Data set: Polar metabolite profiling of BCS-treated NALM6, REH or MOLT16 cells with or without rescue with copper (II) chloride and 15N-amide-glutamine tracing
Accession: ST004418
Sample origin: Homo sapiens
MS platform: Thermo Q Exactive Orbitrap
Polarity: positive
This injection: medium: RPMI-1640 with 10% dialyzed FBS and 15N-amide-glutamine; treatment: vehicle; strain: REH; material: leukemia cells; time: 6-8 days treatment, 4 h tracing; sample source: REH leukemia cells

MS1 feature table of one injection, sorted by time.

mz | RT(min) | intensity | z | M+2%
238.038 | 11.81 | 2.5e5 | - | -
383.092 | 11.81 | 2.3e5 | - | -
129.018 | 11.81 | 2.2e5 | - | -
477.084 | 11.81 | 1.9e5 | - | -
172.024 | 11.81 | 1.8e5 | - | -
446.093 | 11.81 | 1.7e5 | - | -
320.108 | 11.81 | 1.7e5 | - | -
616.159 | 11.81 | 1.3e5 | - | -
332.044 | 11.81 | 1.2e5 | - | -
443.094 | 11.81 | 1.2e5 | - | -
126.019 | 11.81 | 8.4e4 | - | -
312.114 | 11.81 | 7.5e4 | - | -
450.087 | 11.81 | 7.1e4 | - | -
261.071 | 11.84 | 1.8e5 | - | -
451.050 | 11.84 | 1.1e5 | - | -
635.139 | 11.84 | 1.1e5 | - | -
513.120 | 11.84 | 1.0e5 | - | -
467.008 | 11.84 | 1.0e5 | - | -
289.102 | 11.84 | 9.1e4 | - | -
462.055 | 11.84 | 9.0e4 | - | -
162.069 | 11.84 | 8.0e4 | - | -
472.129 | 11.84 | 7.3e4 | - | -
244.045 | 11.86 | 7.2e5 | 1 | -
619.163 | 11.86 | 5.5e5 | 1 | 10
338.071 | 11.86 | 3.3e5 | - | -
360.052 | 11.86 | 2.6e5 | - | -
255.008 | 11.86 | 2.5e5 | - | -
266.026 | 11.86 | 1.3e5 | - | -
355.097 | 11.86 | 1.3e5 | - | -
172.061 | 11.86 | 1.1e5 | - | -
226.035 | 11.86 | 1.0e5 | - | -
697.049 | 11.86 | 8.2e4 | - | -
348.055 | 11.89 | 5.8e5 | - | -
443.051 | 11.89 | 3.8e5 | 1 | -
465.033 | 11.89 | 2.1e5 | 1 | -
487.028 | 11.89 | 1.4e5 | - | -
323.045 | 11.89 | 1.3e5 | - | -
395.092 | 11.89 | 1.2e5 | - | -
315.066 | 11.89 | 9.0e4 | - | -
326.070 | 11.89 | 7.1e4 | - | -
